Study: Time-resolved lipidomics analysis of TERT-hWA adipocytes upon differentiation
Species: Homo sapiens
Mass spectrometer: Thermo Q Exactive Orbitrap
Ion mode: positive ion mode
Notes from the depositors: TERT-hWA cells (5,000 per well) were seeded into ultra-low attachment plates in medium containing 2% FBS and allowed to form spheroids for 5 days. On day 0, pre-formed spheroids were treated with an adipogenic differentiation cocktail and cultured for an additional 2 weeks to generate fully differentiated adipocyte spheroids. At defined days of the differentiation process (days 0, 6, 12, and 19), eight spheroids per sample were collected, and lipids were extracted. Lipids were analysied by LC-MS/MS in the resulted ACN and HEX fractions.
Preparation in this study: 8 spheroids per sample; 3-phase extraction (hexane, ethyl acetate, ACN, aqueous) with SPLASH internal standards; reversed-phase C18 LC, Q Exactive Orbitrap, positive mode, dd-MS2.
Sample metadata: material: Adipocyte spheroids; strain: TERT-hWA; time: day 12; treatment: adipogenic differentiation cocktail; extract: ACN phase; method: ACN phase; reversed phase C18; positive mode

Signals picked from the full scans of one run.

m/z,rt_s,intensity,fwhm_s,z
549.063,294,8.8e4,11,-
375.067,294,3.1e4,181,-
323.190,294,3.1e4,104,-
265.180,294,2.7e4,35,-
363.253,297,1.4e5,113,-
792.062,297,1.3e5,8,-
477.299,297,4.0e4,11,-
259.206,297,3.8e4,214,-
486.798,297,3.3e4,101,-
927.502,300,6.5e4,38,-
450.379,300,4.0e4,101,-
251.201,300,3.0e4,29,-
504.368,302,1.4e5,19,-
356.279,302,1.2e5,113,-
479.385,302,4.6e4,43,-
332.916,302,3.7e4,43,-
444.405,302,2.8e4,19,-
494.830,305,1.1e5,320,-
377.269,305,7.0e4,83,-
385.351,305,4.3e4,93,-
399.266,305,3.9e4,38,-
538.800,305,3.2e4,66,-
408.260,305,2.8e4,16,-
420.260,305,2.6e4,53,-
340.394,308,1.1e5,30,-
557.446,308,4.6e4,70,-
348.238,308,3.5e4,75,-
436.383,308,2.9e4,16,-
283.226,308,2.8e4,29,-
362.363,311,8.6e4,142,-
362.327,311,5.0e4,94,-
536.166,311,4.6e4,160,-
317.886,311,4.5e4,371,-
269.175,311,3.6e4,16,-
273.139,311,3.2e4,32,-
906.573,313,4.2e4,30,-
911.528,313,3.6e4,27,-
418.810,313,3.5e4,265,-
317.305,316,1.1e5,113,-
406.352,316,5.7e4,110,-
339.288,316,4.0e4,67,-
928.506,316,3.4e4,22,-
406.244,316,3.1e4,115,-
399.178,316,2.9e4,80,-
329.157,316,2.5e4,16,-
444.323,319,5.9e4,59,-
399.251,319,5.6e4,102,-
253.216,319,2.8e4,24,-
280.212,321,3.4e4,265,-
334.186,321,3.3e4,30,-
690.760,321,3.2e4,14,-
436.303,321,3.1e4,35,-
294.264,321,2.8e4,35,-
278.893,321,2.5e4,22,-
719.854,324,3.7e4,16,-
381.341,324,3.3e4,19,-
340.931,324,3.3e4,51,-
307.857,324,3.3e4,268,-
564.814,327,3.1e4,68,-
392.266,330,4.4e4,65,-
272.944,330,3.0e4,16,-
290.867,332,1.5e5,452,-
328.321,332,1.1e5,32,-
536.803,332,4.6e4,304,-
552.789,332,4.3e4,376,-
896.797,332,3.7e4,30,-
336.202,332,3.0e4,27,-
271.227,335,3.3e4,91,-
480.426,338,1.4e5,14,-
391.264,338,9.4e4,65,-
562.818,338,8.8e4,382,-
819.517,338,6.8e4,35,-
473.322,338,5.3e4,73,-
672.526,338,2.9e4,30,-
253.142,338,2.9e4,11,-
436.318,341,1.1e5,62,-
479.393,341,8.2e4,38,-
261.149,341,5.1e4,57,-
484.801,341,4.9e4,422,-
524.395,341,4.6e4,22,-
468.891,341,3.6e4,19,-
385.873,341,3.5e4,73,-
334.295,341,3.2e4,19,-
486.798,341,3.1e4,49,-
327.142,341,3.1e4,43,-
391.306,343,1.2e5,43,-
420.369,343,1.1e5,65,-
478.353,343,9.2e4,78,-
481.255,343,8.4e4,14,-
346.223,343,8.1e4,1649,-
364.233,343,6.6e4,327,-
322.223,343,5.4e4,342,-
360.851,343,5.0e4,486,-
391.251,343,4.9e4,70,-
336.238,343,3.9e4,27,-
302.233,343,3.7e4,334,-
546.343,346,1.3e5,49,-
436.400,346,1.3e5,19,-
546.408,346,1.2e5,51,-
532.392,346,1.0e5,56,1
292.864,346,5.7e4,508,-
400.828,346,4.5e4,219,-
406.244,346,4.2e4,243,-
620.776,346,3.7e4,203,-
464.394,346,3.6e4,41,-
332.243,346,3.4e4,24,-
688.762,346,3.1e4,22,-
330.228,346,3.1e4,19,-
284.222,346,2.9e4,51,-
426.842,349,1.2e5,392,1
472.436,349,1.2e5,13,-
430.390,349,1.1e5,16,-
444.405,349,1.1e5,16,-
518.376,349,9.1e4,51,-
766.779,349,5.3e4,264,-
320.243,349,3.2e4,16,-
253.216,349,3.2e4,22,-
672.778,349,2.8e4,41,-
461.364,351,1.4e5,11,-
572.847,351,1.0e5,312,-
458.421,351,8.4e4,11,-
491.349,351,3.8e4,40,-
654.332,351,3.5e4,24,-
276.217,351,3.5e4,126,-
252.181,351,3.3e4,38,-
276.181,351,3.2e4,16,-
860.667,354,7.5e4,11,-
871.562,354,6.4e4,48,-
698.792,354,6.2e4,336,-
298.311,354,3.3e4,19,-
401.342,357,1.0e5,11,-
416.813,357,6.1e4,451,-
427.282,357,5.1e4,65,-
408.919,357,3.9e4,229,-
496.827,357,3.6e4,233,-
522.312,359,9.5e4,46,-
1131.617,359,6.0e4,13,-
1103.623,359,4.9e4,11,-
421.372,359,2.9e4,19,-
504.859,362,1.3e5,376,-
483.291,362,4.2e4,43,-
368.872,362,3.1e4,24,-
563.822,362,3.0e4,51,-
772.615,365,8.0e4,11,-
405.300,365,7.4e4,67,-
371.101,365,5.1e4,59,-
592.403,365,4.3e4,46,-
327.382,365,2.9e4,29,-
955.571,367,5.9e4,13,-
568.325,367,5.5e4,59,-
583.296,367,5.5e4,35,-
320.244,367,3.7e4,16,-
844.794,367,3.3e4,88,-
350.987,367,3.3e4,80,-
476.906,367,2.7e4,16,-
519.360,370,1.5e5,54,1
546.832,370,1.1e5,363,-
490.345,370,1.0e5,54,-
478.410,370,7.1e4,48,-
831.575,370,6.4e4,59,1
547.411,370,4.8e4,46,-
276.119,370,4.8e4,538,-
280.212,370,3.1e4,32,-
453.861,370,2.6e4,32,-
358.854,373,1.3e5,489,-
728.589,373,8.2e4,11,-
428.839,373,4.3e4,382,-
376.342,373,3.7e4,48,-
990.668,375,5.4e4,16,1
373.070,375,3.8e4,232,-
434.385,375,3.0e4,29,-
536.452,375,3.0e4,29,-
962.636,378,1.5e5,21,1
967.591,378,1.2e5,19,1
684.563,378,7.5e4,11,-
641.838,381,5.2e4,321,-
514.876,381,4.5e4,315,-
364.810,381,3.2e4,50,-
262.253,381,2.7e4,27,-
319.285,381,2.5e4,19,-
630.805,383,7.3e4,307,-
748.549,383,5.7e4,16,-
293.173,383,4.4e4,360,-
482.325,383,3.7e4,48,-
400.903,383,3.6e4,67,-
777.813,383,3.0e4,51,-
369.189,383,2.9e4,19,-
640.537,386,8.6e4,11,-
385.873,386,3.7e4,136,-
385.184,386,2.6e4,37,-
746.534,389,4.2e4,11,-
458.275,391,1.0e5,59,-
318.228,391,5.7e4,824,-
373.140,391,5.1e4,529,-
323.191,391,3.2e4,48,-
688.764,391,2.6e4,27,-
596.510,394,7.0e4,13,-
364.306,394,2.8e4,21,-
290.233,394,2.4e4,21,-
470.364,397,1.4e5,45,1
604.450,397,1.3e5,8,-
374.839,397,3.6e4,99,-
288.955,397,3.3e4,32,-
350.822,397,3.1e4,16,-
425.306,399,1.2e5,48,1
450.337,399,1.0e5,11,-
437.875,399,8.8e4,337,-
399.348,399,3.4e4,27,-
552.484,402,7.7e4,16,-
640.834,402,7.3e4,355,-
418.810,402,3.2e4,40,-
606.788,402,3.0e4,88,-
582.863,405,2.8e4,53,-
330.170,405,2.8e4,21,-
635.880,405,2.6e4,16,-
327.382,407,2.7e4,27,-
257.100,410,3.2e4,29,-
257.137,410,3.0e4,162,-
320.244,410,2.8e4,24,-
508.458,413,8.0e4,21,-
471.288,415,1.4e5,40,1
334.223,415,6.7e4,1119,-
776.580,415,4.7e4,13,-
798.514,418,1.1e5,11,-
648.463,418,9.8e4,11,-
326.342,421,1.1e5,50,-
834.766,421,3.8e4,165,-
308.207,421,3.3e4,27,-
374.254,421,3.0e4,27,-
488.395,423,1.6e5,32,1
493.351,423,1.3e5,32,1
464.431,423,7.7e4,24,-
509.325,423,5.5e4,27,-
332.243,423,3.6e4,114,-
253.142,423,3.4e4,48,-
292.212,423,3.4e4,160,-
283.226,423,2.9e4,29,-
344.207,423,2.6e4,32,-
505.863,426,7.4e4,321,-
616.816,426,5.9e4,344,-
393.288,426,3.6e4,50,-
538.800,426,3.5e4,184,-
563.822,426,3.4e4,32,-
330.301,426,3.3e4,58,-
273.139,426,3.1e4,98,-
314.233,426,2.9e4,35,-
328.248,426,2.9e4,32,-
290.196,429,7.9e4,1358,-
371.101,429,4.7e4,45,-
294.192,429,3.4e4,29,-
253.216,429,3.2e4,69,-
327.178,429,2.9e4,61,-
350.822,429,2.4e4,19,-
580.229,431,1.5e5,27,1
804.265,431,1.3e5,11,-
448.400,431,5.3e4,43,-
360.238,431,4.6e4,363,-
390.249,431,3.8e4,291,-
330.264,431,3.3e4,189,-
320.244,431,3.0e4,32,-
340.212,431,2.9e4,61,-
319.285,431,2.7e4,27,-
295.116,431,2.7e4,37,-
710.492,434,1.3e5,11,-
420.405,434,8.4e4,42,-
673.529,434,3.7e4,11,-
445.331,434,3.7e4,19,-
759.503,434,3.6e4,24,-
276.181,434,3.4e4,224,-
421.889,434,3.1e4,66,-
368.872,434,2.8e4,37,-
330.191,434,2.8e4,27,-
259.205,434,2.8e4,24,-
1138.757,437,9.5e4,11,1
1143.711,437,7.7e4,11,-
352.248,437,3.4e4,88,-
495.834,437,3.3e4,101,-
339.142,437,3.0e4,37,-
325.200,437,2.7e4,29,-
1159.686,439,1.5e5,11,1
684.804,439,5.3e4,318,-
269.075,442,5.9e4,347,-
536.166,442,4.6e4,165,-
306.243,442,4.5e4,535,-
326.269,442,3.0e4,72,-
520.437,445,1.0e5,48,1
534.453,445,8.3e4,48,-
286.907,445,5.9e4,366,-
332.916,445,4.7e4,270,-
310.913,445,4.0e4,339,-
902.754,445,3.1e4,27,-
323.191,445,3.0e4,29,-
418.810,445,2.6e4,19,-
534.395,447,1.3e5,11,-
535.399,447,7.7e4,11,-
549.471,447,5.5e4,37,-
508.857,447,4.1e4,53,-
336.202,447,3.5e4,69,-
366.264,447,3.4e4,37,-
469.295,447,3.3e4,13,-
538.146,447,3.3e4,24,-
469.365,447,3.1e4,24,-
322.295,447,3.1e4,82,-
271.227,447,3.0e4,50,-
859.607,450,1.1e5,40,1
510.356,450,8.4e4,27,-
447.315,450,3.7e4,32,-
330.301,450,3.4e4,32,-
830.809,450,2.8e4,32,-
487.302,453,7.1e4,37,-
376.379,453,5.4e4,40,-
776.807,453,4.3e4,289,-
844.795,453,3.8e4,88,-
344.207,453,2.8e4,56,-
280.248,453,2.7e4,42,-
573.850,455,6.2e4,321,-
571.379,455,5.7e4,11,-
762.820,455,3.8e4,225,-
672.778,455,3.1e4,29,-
327.382,455,3.0e4,45,-
408.260,455,3.0e4,40,-
368.872,455,2.4e4,21,-
750.794,458,6.2e4,313,-
709.826,458,4.7e4,157,-
567.892,458,3.9e4,157,-
427.380,458,3.1e4,19,-
472.438,460,6.9e4,29,-
563.822,460,2.9e4,16,-
489.876,460,2.7e4,21,-
369.888,463,7.4e4,366,-
290.160,463,3.4e4,114,-
308.207,463,3.3e4,29,-
777.813,463,3.2e4,35,-
564.815,463,3.1e4,128,-
326.254,463,2.9e4,122,-
548.468,466,1.3e5,42,-
778.539,466,1.3e5,21,1
471.425,466,1.1e5,50,-
604.437,466,8.7e4,8,-
307.190,466,5.1e4,45,-
377.327,466,3.0e4,45,-
283.116,466,2.9e4,16,-
635.880,466,2.9e4,21,-
257.100,466,2.6e4,37,-
708.821,468,5.8e4,336,-
752.791,468,4.3e4,235,-
282.835,468,3.4e4,24,-
272.945,468,3.2e4,40,-
328.248,468,2.7e4,32,-
443.335,468,2.5e4,11,-
764.545,471,5.6e4,11,-
694.833,471,5.3e4,275,-
283.191,471,3.4e4,114,-
294.264,471,3.3e4,165,-
271.153,471,2.8e4,29,-
286.165,471,2.4e4,19,-
499.319,474,1.5e5,32,1
463.319,474,9.0e4,43,-
728.523,474,8.2e4,32,1
604.791,474,3.3e4,35,-
330.170,474,2.6e4,32,-
298.347,474,2.6e4,37,-
589.390,476,1.3e5,11,-
857.516,476,7.6e4,13,-
375.067,476,4.0e4,234,-
719.855,476,3.8e4,176,-
831.500,479,1.4e5,11,-
809.518,479,1.3e5,13,-
853.482,479,9.0e4,11,-
575.504,479,7.9e4,13,-
448.437,479,6.0e4,24,-
340.931,479,3.7e4,224,-
482.288,479,3.1e4,32,-
325.200,479,2.7e4,27,-
563.371,479,2.4e4,19,-
902.577,482,1.4e5,13,1
599.505,482,7.7e4,11,-
560.424,482,3.2e4,13,-
881.516,484,9.7e4,11,-
662.513,484,5.4e4,19,-
385.184,484,3.1e4,85,-
431.238,484,3.1e4,40,-
820.779,484,2.4e4,37,-
385.154,490,2.8e4,82,-
537.356,492,1.1e5,21,-
760.513,492,5.4e4,32,-
393.339,492,5.0e4,24,-
756.480,495,1.2e5,16,-
778.461,495,6.5e4,16,-
784.513,498,4.3e4,11,-
468.891,498,3.7e4,160,-
377.327,498,2.8e4,21,-
264.929,500,5.9e4,302,-
462.147,500,4.7e4,170,-
445.336,500,4.7e4,13,-
391.108,500,4.1e4,232,-
964.786,500,3.6e4,168,-
309.168,500,2.9e4,37,-
654.248,503,1.5e5,16,1
475.379,503,4.8e4,32,-
